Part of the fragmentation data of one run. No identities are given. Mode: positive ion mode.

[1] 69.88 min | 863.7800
525.5131 / 489,
543.5006 / 244,
563.5420 / 395,
564.5384 / 435,
565.5560 / 434,
566.5609 / 313,
576.5605 / 274,
577.5445 / 462,
578.5555 / 343,
589.5841 / 362,
590.5504 / 446,
603.5745 / 262,
604.6115 / 235,
846.8102 / 999

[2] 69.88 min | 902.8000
573.6449 / 76,
601.5781 / 154,
602.5935 / 254,
603.6096 / 286,
604.6140 / 228,
605.6252 / 209,
621.5605 / 167,
623.6562 / 177,
645.5527 / 168,
646.5751 / 136,
647.5706 / 68,
867.8580 / 86,
884.8663 / 69,
885.8461 / 999

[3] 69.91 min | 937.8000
590.5759 / 65,
592.6353 / 39,
603.6006 / 202,
604.5924 / 332,
615.7397 / 40,
616.5704 / 114,
636.6143 / 51,
637.5575 / 97,
638.5859 / 163,
640.6958 / 59,
650.5928 / 40,
902.8396 / 53,
919.9128 / 88,
920.8517 / 999

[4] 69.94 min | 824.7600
523.5142 / 114,
524.5134 / 326,
525.5073 / 275,
549.5042 / 307,
550.5314 / 954,
551.5103 / 999,
552.5092 / 251,
553.5208 / 208,
577.5621 / 120,
578.5398 / 421,
579.5609 / 488,
806.7321 / 48,
807.7462 / 155

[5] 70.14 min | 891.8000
575.7122 / 292,
576.6652 / 342,
578.6240 / 106,
591.5314 / 511,
592.5917 / 999,
603.5631 / 116,
604.6129 / 192,
617.5798 / 269,
618.5253 / 499,
619.5681 / 255,
620.5801 / 595,
856.7943 / 454,
874.7704 / 728,
891.8090 / 619

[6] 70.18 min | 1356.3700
329.2341 / 318,
355.1370 / 669,
358.1213 / 993,
375.1664 / 276,
430.1437 / 478,
432.1041 / 999,
433.1725 / 354,
504.7252 / 313,
578.2357 / 309,
1060.3320 / 697,
1061.1359 / 568,
1099.7510 / 471,
1320.7899 / 600,
1326.3605 / 376

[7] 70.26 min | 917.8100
575.5497 / 38,
578.5500 / 46,
590.5057 / 38,
601.7079 / 191,
602.5515 / 330,
603.5645 / 136,
604.6027 / 174,
617.5929 / 459,
618.5663 / 999,
619.6307 / 141,
620.5347 / 307,
882.8046 / 547,
900.7612 / 816,
901.4185 / 42

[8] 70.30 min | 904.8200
601.6129 / 55,
602.5712 / 265,
603.5999 / 722,
604.6299 / 963,
605.6027 / 845,
606.6064 / 322,
607.5909 / 197,
623.6456 / 323,
625.6589 / 127,
869.9148 / 108,
886.9025 / 99,
887.8888 / 999

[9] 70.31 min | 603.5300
135.0543 / 104,
247.2279 / 237,
263.2315 / 127,
264.2224 / 110,
265.2255 / 999,
266.1867 / 145,
319.2631 / 177,
320.2650 / 185,
321.2590 / 233,
339.2919 / 258,
528.5235 / 132,
529.5027 / 208,
546.5325 / 156,
547.4980 / 111

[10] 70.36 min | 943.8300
575.6346 / 559,
577.5345 / 470,
602.6841 / 572,
604.6028 / 212,
615.5679 / 300,
628.4946 / 229,
661.5875 / 403,
686.6605 / 347,
687.6787 / 321,
870.7836 / 208,
885.0717 / 393,
898.7262 / 228,
925.9803 / 999,
926.8186 / 403

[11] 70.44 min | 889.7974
575.5112 / 59,
576.5755 / 93,
589.5646 / 479,
590.5367 / 999,
591.5281 / 190,
592.5591 / 373,
601.5510 / 243,
602.5471 / 503,
603.5391 / 165,
604.5537 / 330,
617.6116 / 58,
618.5668 / 103,
854.7340 / 69,
872.8010 / 646

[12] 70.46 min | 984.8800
576.6030 / 75,
577.6090 / 115,
601.6135 / 120,
602.6461 / 143,
603.6125 / 165,
604.6649 / 80,
701.5983 / 72,
702.7166 / 151,
896.9117 / 69,
925.1812 / 324,
927.0475 / 86,
966.1379 / 69,
967.0793 / 999,
968.1281 / 94

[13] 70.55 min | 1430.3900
343.2263 / 219,
355.0311 / 541,
355.9987 / 218,
357.2142 / 321,
358.1775 / 288,
415.0093 / 213,
429.9089 / 895,
431.2619 / 468,
433.1705 / 248,
504.2040 / 391,
506.1299 / 211,
1160.4619 / 390,
1366.1671 / 374,
1412.3718 / 999

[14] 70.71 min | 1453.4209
718.6619 / 179,
877.5364 / 139,
880.7841 / 194,
882.9852 / 352,
1322.3003 / 999,
1341.3402 / 187,
1394.7393 / 964,
1413.4054 / 245,
1424.3806 / 760

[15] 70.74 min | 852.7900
551.5482 / 130,
552.5652 / 300,
553.5586 / 326,
577.5922 / 228,
578.5757 / 837,
579.5318 / 999,
835.7976 / 106

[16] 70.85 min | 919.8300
577.6279 / 155,
603.5992 / 180,
604.6512 / 328,
615.6390 / 92,
618.6713 / 124,
619.5966 / 454,
620.5831 / 999,
623.6769 / 295,
637.5688 / 201,
639.6614 / 202,
859.5522 / 129,
884.9576 / 227,
901.8173 / 314,
902.7910 / 391

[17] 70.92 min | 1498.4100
324.9183 / 191,
327.0580 / 100,
341.1007 / 402,
355.0536 / 725,
369.1625 / 119,
415.0333 / 117,
429.1401 / 999,
489.0047 / 100,
503.0940 / 877,
896.6945 / 103,
964.0247 / 106,
1464.4180 / 153,
1465.3583 / 78,
1481.5912 / 190

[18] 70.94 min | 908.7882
109.1020 / 11,
265.2533 / 30,
375.2203 / 8,
383.3205 / 9,
445.3377 / 8,
570.5863 / 9,
603.5337 / 112,
604.5388 / 178,
625.5167 / 154,
626.5201 / 224,
640.0048 / 8,
664.1890 / 7,
751.5333 / 8,
908.7769 / 999

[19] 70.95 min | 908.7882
575.6121 / 64,
593.5891 / 421,
603.6332 / 101,
604.6182 / 50,
607.5989 / 87,
617.5917 / 162,
625.5975 / 999,
626.5929 / 708,
627.5972 / 49,
635.5785 / 376,
855.9041 / 46,
873.7847 / 45,
890.7899 / 39,
891.8480 / 171

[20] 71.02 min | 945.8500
577.5872 / 434,
604.5961 / 719,
617.6876 / 438,
618.5714 / 300,
630.7151 / 375,
645.7123 / 251,
663.5829 / 452,
688.6790 / 235,
689.5885 / 363,
900.8741 / 241,
904.0104 / 305,
911.0371 / 357,
927.7625 / 999,
928.8872 / 724

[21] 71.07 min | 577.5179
123.0692 / 25,
135.0559 / 47,
137.0481 / 28,
149.0582 / 33,
151.0954 / 33,
165.1173 / 28,
221.1618 / 25,
239.1692 / 219,
247.1955 / 113,
265.2103 / 468,
313.2150 / 110,
321.2513 / 85,
503.5075 / 55,
577.5240 / 999

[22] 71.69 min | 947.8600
602.5919 / 397,
603.4835 / 358,
604.5947 / 495,
606.6148 / 525,
619.6040 / 451,
620.6522 / 901,
647.5531 / 576,
648.5966 / 586,
662.5295 / 348,
663.5537 / 396,
667.7523 / 371,
691.7345 / 337,
929.9651 / 829,
930.8663 / 999

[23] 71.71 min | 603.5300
135.0832 / 86,
149.1222 / 62,
151.1095 / 42,
163.1183 / 44,
165.1163 / 37,
247.2417 / 260,
265.2195 / 999,
265.9165 / 70,
319.2940 / 44,
321.2997 / 193,
339.2934 / 282,
529.5477 / 174,
547.5538 / 45

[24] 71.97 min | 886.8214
537.5542 / 286,
563.5498 / 181,
587.6399 / 88,
589.5925 / 32,
600.6423 / 34,
601.4965 / 146,
602.6169 / 89,
603.5856 / 213,
604.5703 / 95,
613.5826 / 195,
627.5039 / 44,
629.6376 / 179,
868.8606 / 154,
869.8468 / 999

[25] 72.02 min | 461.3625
83.1130 / 67,
85.0806 / 234,
99.0621 / 316,
113.1476 / 58,
141.0500 / 684,
148.9151 / 112,
155.0774 / 508,
289.0873 / 999,
302.0211 / 51,
303.1241 / 799,
307.1560 / 379,
321.1577 / 299,
405.2559 / 51,
443.2382 / 211

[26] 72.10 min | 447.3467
85.0962 / 185,
99.1109 / 151,
141.0810 / 635,
148.9709 / 43,
289.1091 / 999,
307.1502 / 271

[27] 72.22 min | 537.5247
113.0546 / 49,
141.0554 / 44,
155.1792 / 57,
169.1987 / 51,
225.2426 / 84,
263.2751 / 56,
281.1282 / 415,
282.0106 / 142,
297.3076 / 86,
504.0662 / 381,
505.1190 / 76,
519.5227 / 243,
520.1844 / 999,
521.0773 / 182

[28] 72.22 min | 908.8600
95.0858 / 246,
97.1015 / 160,
109.1015 / 173,
111.1171 / 84,
123.1171 / 97,
265.2529 / 105,
266.2563 / 77,
605.5512 / 219,
606.5546 / 789,
607.5586 / 999,
608.5698 / 374,
609.5734 / 419,
634.5863 / 73,
635.5891 / 103

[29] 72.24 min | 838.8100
537.5936 / 316,
538.4771 / 248,
539.5245 / 320,
551.5461 / 296,
563.6403 / 174,
564.5441 / 407,
565.5599 / 999,
579.5848 / 170,
653.5538 / 319,
779.7151 / 524,
780.6770 / 173,
791.5891 / 167,
820.7920 / 309,
821.8062 / 598

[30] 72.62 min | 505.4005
281.1243 / 117,
283.1829 / 104,
417.1992 / 66,
429.3127 / 58,
445.2776 / 183,
447.5287 / 91,
459.4710 / 75,
460.3922 / 56,
461.4086 / 54,
469.5652 / 120,
470.4191 / 83,
487.4498 / 999,
488.4611 / 234,
489.2820 / 57

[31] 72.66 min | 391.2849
71.0797 / 105,
113.0548 / 302,
148.9833 / 973,
166.9593 / 223,
260.9653 / 221,
279.1192 / 999,
373.2742 / 118

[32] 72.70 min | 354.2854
103.0783 / 999,
175.1008 / 688,
337.2595 / 290

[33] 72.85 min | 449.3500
99.1118 / 196,
100.1064 / 170,
141.0690 / 806,
142.0672 / 665,
143.0763 / 162,
289.0752 / 424,
290.1215 / 999,
291.1405 / 956,
307.1387 / 83,
308.1536 / 260,
309.1518 / 331,
389.3303 / 69,
391.3514 / 72,
431.3596 / 640

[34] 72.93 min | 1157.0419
575.4935 / 174,
577.5682 / 386,
579.5909 / 40,
601.5692 / 321,
603.5720 / 661,
605.6627 / 73,
855.8160 / 222,
857.8146 / 999,
859.7463 / 133,
883.8406 / 732,
885.9719 / 72,
1138.2535 / 39,
1139.2576 / 131,
1140.0725 / 137

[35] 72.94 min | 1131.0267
429.1301 / 89,
431.1603 / 76,
551.6581 / 125,
575.6278 / 271,
577.5916 / 814,
601.5637 / 184,
603.5807 / 174,
605.5878 / 73,
829.8291 / 104,
831.7787 / 421,
857.8140 / 999,
859.9852 / 86,
1113.2252 / 118,
1114.1382 / 148

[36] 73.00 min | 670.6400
369.2812 / 149,
370.4127 / 296,
371.3865 / 187,
482.3707 / 104,
540.4519 / 114,
571.5181 / 105,
583.6746 / 132,
589.4002 / 107,
607.5312 / 184,
612.3243 / 150,
625.3904 / 151,
635.6176 / 206,
652.5725 / 999,
653.5248 / 807

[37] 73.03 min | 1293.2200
789.2941 / 132,
1039.9202 / 118,
1041.8389 / 338,
1081.9929 / 146,
1111.9619 / 90,
1193.4215 / 167,
1205.2551 / 137,
1231.5868 / 94,
1233.3209 / 475,
1238.1779 / 111,
1248.1696 / 119,
1257.3246 / 108,
1275.4285 / 999,
1276.2883 / 160

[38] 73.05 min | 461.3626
83.1106 / 75,
99.0760 / 387,
113.0630 / 70,
141.1076 / 740,
149.0472 / 94,
155.0728 / 575,
289.1500 / 999,
303.1052 / 945,
303.8543 / 43,
307.1676 / 477,
321.1827 / 332,
405.2997 / 39,
443.3895 / 208,
444.4034 / 45

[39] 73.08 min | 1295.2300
790.7020 / 145,
1042.0120 / 318,
1043.0975 / 557,
1044.0958 / 239,
1063.3058 / 164,
1085.0397 / 134,
1091.3322 / 175,
1097.0543 / 129,
1179.2631 / 141,
1232.3572 / 158,
1233.5693 / 147,
1235.3932 / 287,
1277.3600 / 999,
1278.3181 / 398

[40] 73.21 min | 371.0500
116.9682 / 305,
135.1170 / 40,
147.1169 / 43,
148.1202 / 31,
161.1326 / 33,
162.1359 / 32,
195.0360 / 999,
268.9498 / 90,
310.9968 / 56,
329.0072 / 31

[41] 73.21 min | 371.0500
147.0158 / 197,
161.1687 / 135,
194.9176 / 218,
234.1893 / 134,
243.1765 / 145,
244.2222 / 258,
258.1892 / 182,
259.1334 / 339,
260.2010 / 179,
274.1796 / 129,
288.3029 / 215,
328.9539 / 999,
353.1549 / 234,
355.0064 / 403

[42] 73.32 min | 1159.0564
575.6617 / 155,
577.5718 / 649,
579.5777 / 112,
601.5845 / 255,
603.6499 / 999,
605.6630 / 448,
857.8254 / 570,
859.0178 / 74,
859.8586 / 901,
885.8632 / 972,
1100.2628 / 50,
1140.3317 / 127,
1141.2717 / 182,
1142.2220 / 144

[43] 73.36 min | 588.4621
142.0578 / 674,
332.2723 / 130,
397.3168 / 71,
447.4826 / 88,
470.3862 / 82,
489.5524 / 89,
525.3900 / 130,
528.5555 / 163,
530.4352 / 69,
552.3551 / 98,
553.4389 / 108,
569.9565 / 171,
570.5651 / 999,
571.4884 / 474

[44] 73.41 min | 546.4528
446.5279 / 73,
447.3368 / 999,
465.3368 / 35,
483.4617 / 36,
486.4754 / 36,
488.3862 / 45,
511.2289 / 56,
527.7379 / 62,
528.4534 / 196,
529.3808 / 390

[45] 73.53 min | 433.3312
85.0997 / 344,
99.0880 / 149,
127.0648 / 593,
141.0282 / 588,
148.9536 / 174,
275.0717 / 966,
289.1132 / 999,
293.1807 / 274,
307.2278 / 261,
318.9342 / 36,
320.9854 / 267,
322.9039 / 199,
415.3584 / 167,
416.3128 / 39

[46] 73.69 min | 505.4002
281.0288 / 56,
405.3616 / 53,
417.2887 / 65,
429.4163 / 51,
431.3720 / 69,
445.3547 / 171,
446.7759 / 52,
460.3835 / 49,
469.5308 / 142,
486.5079 / 73,
487.4123 / 999,
488.2656 / 290,
489.2998 / 106,
497.0567 / 96

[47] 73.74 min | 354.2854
103.0690 / 999,
175.1041 / 680,
337.2607 / 302

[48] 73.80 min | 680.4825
568.3558 / 39,
606.4568 / 68,
608.4996 / 50,
617.7241 / 42,
622.5818 / 33,
623.5917 / 49,
624.5170 / 283,
634.8728 / 35,
644.5023 / 53,
645.6857 / 67,
662.4885 / 999,
663.5652 / 225

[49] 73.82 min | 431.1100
98.9844 / 999,
149.0450 / 31,
208.9532 / 313,
210.9503 / 143,
320.9198 / 43,
343.0162 / 61,
361.0265 / 97

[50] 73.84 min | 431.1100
125.0620 / 42,
208.8561 / 130,
210.9749 / 67,
236.9857 / 999,
289.1547 / 39,
318.8740 / 425,
320.8802 / 968,
321.9203 / 64,
341.1347 / 43,
342.9654 / 262,
371.0544 / 77,
412.3930 / 55,
413.2467 / 304,
414.1324 / 62

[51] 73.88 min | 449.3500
85.0908 / 233,
99.0579 / 222,
141.0264 / 748,
142.0793 / 579,
143.0912 / 152,
149.0866 / 60,
289.1549 / 446,
290.1667 / 889,
291.1037 / 999,
307.2754 / 93,
308.1797 / 250,
309.1708 / 304,
431.3753 / 542,
432.3100 / 87

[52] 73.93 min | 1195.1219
341.3061 / 37,
483.5159 / 41,
613.6158 / 42,
749.8799 / 56,
817.8463 / 43,
823.8517 / 43,
886.0032 / 39,
986.1426 / 37,
1028.0110 / 37,
1135.2375 / 35,
1159.3162 / 33,
1176.1871 / 65,
1177.2152 / 240,
1178.1460 / 999

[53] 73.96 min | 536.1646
100.1124 / 139,
149.0452 / 629,
167.0557 / 136,
221.0845 / 123,
223.0640 / 100,
239.0952 / 55,
281.0518 / 773,
299.0625 / 999,
326.9662 / 81,
341.0182 / 94,
344.9772 / 276,
359.0295 / 137,
415.0375 / 359,
417.8582 / 84

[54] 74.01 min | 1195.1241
449.5434 / 49,
552.5859 / 48,
614.7052 / 52,
825.9204 / 47,
886.9191 / 49,
939.9675 / 49,
940.9692 / 60,
956.1431 / 48,
1024.1759 / 62,
1030.1335 / 60,
1098.2174 / 71,
1178.5081 / 153,
1179.3298 / 361,
1180.2260 / 999

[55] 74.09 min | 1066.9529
719.6251 / 87,
721.4984 / 55,
745.7828 / 53,
1007.4261 / 109,
1009.2218 / 107,
1010.1300 / 59,
1011.0591 / 65,
1021.1085 / 93,
1035.2821 / 86,
1036.3196 / 51,
1039.1826 / 50,
1048.2065 / 127,
1049.1420 / 999,
1050.1104 / 570

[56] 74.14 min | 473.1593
103.0757 / 49,
116.9682 / 187,
195.0360 / 999,
237.0832 / 382,
361.1573 / 47,
417.2194 / 75

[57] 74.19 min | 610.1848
100.1124 / 144,
149.0451 / 451,
167.0555 / 103,
221.0847 / 550,
239.0953 / 230,
266.9995 / 135,
281.0516 / 338,
283.2635 / 96,
285.0101 / 999,
299.0623 / 456,
344.9767 / 173,
355.0704 / 930,
400.9852 / 254,
418.9959 / 143

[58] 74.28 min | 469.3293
100.1278 / 6,
329.1656 / 76,
330.2620 / 8,
370.3165 / 8,
395.2193 / 6,
409.3555 / 18,
411.2874 / 7,
427.3931 / 7,
433.4053 / 8,
450.4399 / 7,
451.3094 / 107,
452.3487 / 43,
460.8216 / 10,
469.3314 / 999

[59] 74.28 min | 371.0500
116.9684 / 143,
159.0152 / 30,
195.0363 / 999,
268.9505 / 86,
310.9975 / 103,
329.0082 / 111,
353.0445 / 43,
371.0551 / 59

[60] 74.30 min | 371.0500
128.9796 / 130,
147.0089 / 92,
194.9716 / 245,
241.2238 / 145,
259.1767 / 448,
295.0498 / 100,
311.2013 / 121,
313.1010 / 45,
328.2703 / 44,
329.0014 / 999,
329.6713 / 63,
352.2820 / 108,
353.1475 / 362,
355.0823 / 325

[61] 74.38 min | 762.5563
100.1124 / 999,
184.0734 / 732,
495.2666 / 101,
551.3285 / 153,
607.3917 / 93

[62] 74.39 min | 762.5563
183.9760 / 162,
507.2109 / 32,
607.4607 / 107,
663.4788 / 999,
664.4386 / 44,
726.8032 / 37,
744.5677 / 132,
745.8342 / 130

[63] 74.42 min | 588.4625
142.0199 / 549,
416.3901 / 72,
447.3727 / 150,
458.4035 / 77,
489.4219 / 86,
512.4000 / 83,
514.4685 / 69,
528.4128 / 130,
530.3813 / 89,
552.4316 / 78,
553.4034 / 124,
570.4652 / 999,
571.3721 / 595,
579.7123 / 75

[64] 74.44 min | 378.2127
99.0121 / 106,
111.0930 / 96,
113.1027 / 83,
115.0025 / 74,
123.1406 / 94,
141.0510 / 81,
315.2777 / 72,
318.2720 / 167,
333.3822 / 70,
342.3503 / 112,
343.1795 / 162,
359.3044 / 146,
360.2612 / 999,
361.1939 / 445

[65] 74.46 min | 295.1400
123.0572 / 98,
137.1163 / 60,
149.0508 / 101,
179.1178 / 58,
207.1393 / 66,
221.1986 / 54,
235.2017 / 137,
237.0790 / 416,
249.1512 / 74,
253.2075 / 85,
259.2179 / 102,
267.1833 / 73,
277.2123 / 999,
278.2791 / 72

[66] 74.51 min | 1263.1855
313.3159 / 44,
395.3385 / 45,
409.3770 / 51,
421.3978 / 57,
477.4705 / 75,
613.6797 / 58,
619.7101 / 97,
687.7144 / 40,
953.9025 / 58,
1054.0785 / 53,
1090.0551 / 51,
1244.3287 / 43,
1246.0613 / 999,
1246.8021 / 54

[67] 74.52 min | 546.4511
447.3508 / 999,
527.9291 / 58,
528.6038 / 149,
529.4344 / 307

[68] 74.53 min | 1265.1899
434.4192 / 34,
477.4849 / 41,
490.5258 / 31,
546.4772 / 31,
627.6262 / 31,
688.7606 / 40,
919.8745 / 36,
1056.1559 / 36,
1166.0298 / 60,
1177.7565 / 38,
1205.4648 / 35,
1246.4426 / 37,
1247.2894 / 176,
1248.2356 / 999

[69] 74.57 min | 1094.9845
747.7734 / 53,
773.8352 / 149,
795.7670 / 70,
1033.2823 / 54,
1035.2260 / 63,
1036.4674 / 51,
1040.8013 / 52,
1049.1566 / 93,
1051.2810 / 110,
1055.4231 / 77,
1060.1393 / 70,
1063.6324 / 57,
1076.9762 / 999,
1078.0873 / 411

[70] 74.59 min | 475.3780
99.1217 / 131,
141.1712 / 145,
155.0590 / 146,
169.0998 / 120,
289.1541 / 267,
303.1417 / 242,
307.2174 / 123,
317.1970 / 213,
321.2290 / 146,
335.2732 / 128,
363.1653 / 137,
419.2492 / 999,
457.3914 / 763,
458.3775 / 115

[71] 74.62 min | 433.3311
99.1147 / 126,
127.0463 / 567,
141.0747 / 658,
148.9534 / 196,
208.9938 / 34,
275.1410 / 883,
289.0740 / 999,
293.1365 / 310,
307.2538 / 235,
318.8966 / 41,
320.9046 / 311,
322.8782 / 187,
415.3718 / 143,
416.4196 / 57

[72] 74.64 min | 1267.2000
367.2257 / 77,
374.3944 / 70,
407.4594 / 69,
579.5670 / 115,
670.8054 / 72,
716.5999 / 82,
752.8657 / 89,
980.2130 / 109,
1014.9305 / 131,
1057.1649 / 71,
1222.3606 / 91,
1232.1863 / 85,
1249.2252 / 749,
1250.2236 / 999

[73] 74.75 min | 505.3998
282.1417 / 47,
283.1576 / 46,
375.3590 / 64,
417.3709 / 71,
431.4772 / 40,
445.4896 / 93,
447.3981 / 108,
459.5223 / 41,
460.4825 / 52,
469.5704 / 131,
486.3703 / 68,
487.4885 / 999,
488.4239 / 262,
489.2997 / 50

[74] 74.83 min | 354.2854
103.0273 / 999,
175.0342 / 722,
336.3810 / 86,
337.2056 / 329

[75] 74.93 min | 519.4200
195.0513 / 48,
281.1272 / 48,
420.4175 / 84,
425.3661 / 48,
445.3290 / 58,
459.3919 / 166,
461.3458 / 155,
483.4206 / 125,
484.2844 / 58,
500.5724 / 60,
501.5081 / 999,
502.4515 / 213,
503.3297 / 92,
510.5715 / 50

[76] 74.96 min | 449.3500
85.0406 / 246,
86.0829 / 95,
99.0942 / 238,
141.0587 / 681,
142.0796 / 575,
143.1041 / 147,
289.2120 / 273,
290.1263 / 817,
291.1291 / 999,
308.2448 / 249,
309.1925 / 307,
389.3269 / 101,
431.3698 / 567,
449.3520 / 211

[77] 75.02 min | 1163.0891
861.8429 / 999,
889.8501 / 819,
917.9987 / 56,
1144.3251 / 33,
1145.2753 / 77,
1146.1469 / 47

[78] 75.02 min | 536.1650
100.1124 / 140,
149.0451 / 711,
167.0556 / 157,
221.0845 / 125,
223.0642 / 73,
225.0432 / 96,
281.0516 / 731,
299.0623 / 999,
326.9660 / 83,
341.0188 / 75,
344.9768 / 350,
359.0289 / 100,
415.0370 / 126,
417.8579 / 144

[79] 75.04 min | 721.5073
90.0464 / 56,
100.1124 / 193,
161.8797 / 61,
184.0734 / 999,
185.0773 / 154,
254.9989 / 55,
275.9149 / 67,
296.8742 / 61,
445.4980 / 52,
511.3411 / 59,
523.7037 / 64,
579.0422 / 63,
661.4357 / 66,
681.1782 / 59

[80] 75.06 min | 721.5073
184.0777 / 274,
533.5679 / 102,
535.4404 / 87,
547.4205 / 128,
591.3789 / 134,
609.5707 / 104,
645.4377 / 85,
661.5449 / 619,
662.4601 / 114,
663.5862 / 193,
665.4315 / 85,
703.0956 / 410,
703.7344 / 999,
704.7850 / 371

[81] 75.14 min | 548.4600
305.2794 / 86,
306.1572 / 117,
418.3496 / 101,
448.5039 / 125,
449.4033 / 289,
474.5228 / 85,
475.5748 / 117,
488.5339 / 76,
490.4776 / 197,
503.4423 / 78,
512.4075 / 83,
513.3838 / 193,
530.4591 / 999,
531.3952 / 559

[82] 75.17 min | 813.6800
184.0227 / 999,
628.5800 / 114,
671.8856 / 31,
753.5930 / 62,
777.7947 / 45,
795.0443 / 101,
795.8076 / 573,
796.7238 / 91

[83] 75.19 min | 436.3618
100.0844 / 804,
322.8277 / 57,
323.9905 / 43,
324.9342 / 34,
376.0374 / 41,
378.3106 / 39,
379.2609 / 38,
391.2134 / 999,
417.3434 / 36,
418.3127 / 341,
419.3585 / 137

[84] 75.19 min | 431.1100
98.9843 / 999,
100.1122 / 31,
208.9530 / 333,
210.9501 / 186,
316.9248 / 30,
320.9195 / 56,
343.0159 / 59,
361.0264 / 79

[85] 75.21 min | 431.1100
208.9048 / 112,
210.9910 / 60,
237.0698 / 616,
307.2635 / 37,
318.9114 / 619,
320.9138 / 999,
321.9055 / 75,
341.0356 / 53,
342.0750 / 49,
343.0283 / 260,
371.1413 / 56,
412.3729 / 41,
413.2707 / 243,
414.2458 / 66

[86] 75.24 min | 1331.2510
327.3439 / 94,
477.4815 / 48,
531.7249 / 50,
576.6370 / 47,
619.6673 / 48,
955.0051 / 58,
1091.0958 / 51,
1123.2007 / 49,
1159.2493 / 51,
1165.2029 / 44,
1272.5201 / 54,
1314.6440 / 110,
1315.3159 / 999,
1316.1354 / 62

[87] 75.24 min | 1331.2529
423.3777 / 44,
463.4277 / 48,
475.4420 / 72,
477.4228 / 48,
529.5392 / 44,
531.6079 / 50,
557.5712 / 44,
767.9462 / 46,
885.9454 / 48,
1021.8411 / 58,
1104.0634 / 63,
1232.3044 / 52,
1312.2762 / 44,
1314.3033 / 999

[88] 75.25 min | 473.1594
100.1122 / 46,
103.0754 / 57,
116.9681 / 203,
195.0358 / 999,
237.0830 / 383,
361.1563 / 55,
417.2183 / 116

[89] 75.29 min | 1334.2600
299.2725 / 55,
397.3204 / 40,
410.4324 / 61,
479.0749 / 37,
521.5768 / 56,
620.7471 / 38,
710.8052 / 40,
930.1569 / 37,
1030.1830 / 39,
1161.2664 / 40,
1274.0414 / 93,
1315.8861 / 176,
1317.1193 / 999,
1317.8903 / 43

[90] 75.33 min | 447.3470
85.0974 / 167,
99.1004 / 141,
141.0708 / 665,
148.9746 / 42,
289.1059 / 999,
307.1478 / 314

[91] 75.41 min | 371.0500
100.0982 / 40,
111.0097 / 40,
128.9863 / 199,
147.0035 / 170,
194.9758 / 217,
241.0918 / 209,
259.1732 / 658,
268.9965 / 41,
294.9772 / 119,
311.0847 / 110,
329.0014 / 999,
353.2119 / 376,
354.2371 / 69,
355.0507 / 419

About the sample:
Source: Mus musculus
Mass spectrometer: LTQ Orbitrap Velos
Study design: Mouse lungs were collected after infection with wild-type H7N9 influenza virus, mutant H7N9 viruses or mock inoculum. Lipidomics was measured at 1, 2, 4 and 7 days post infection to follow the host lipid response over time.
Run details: method: lipidomics LC-MS/MS positive mode, LTQ Orbitrap Velos; material: lung; time: 2 days
Data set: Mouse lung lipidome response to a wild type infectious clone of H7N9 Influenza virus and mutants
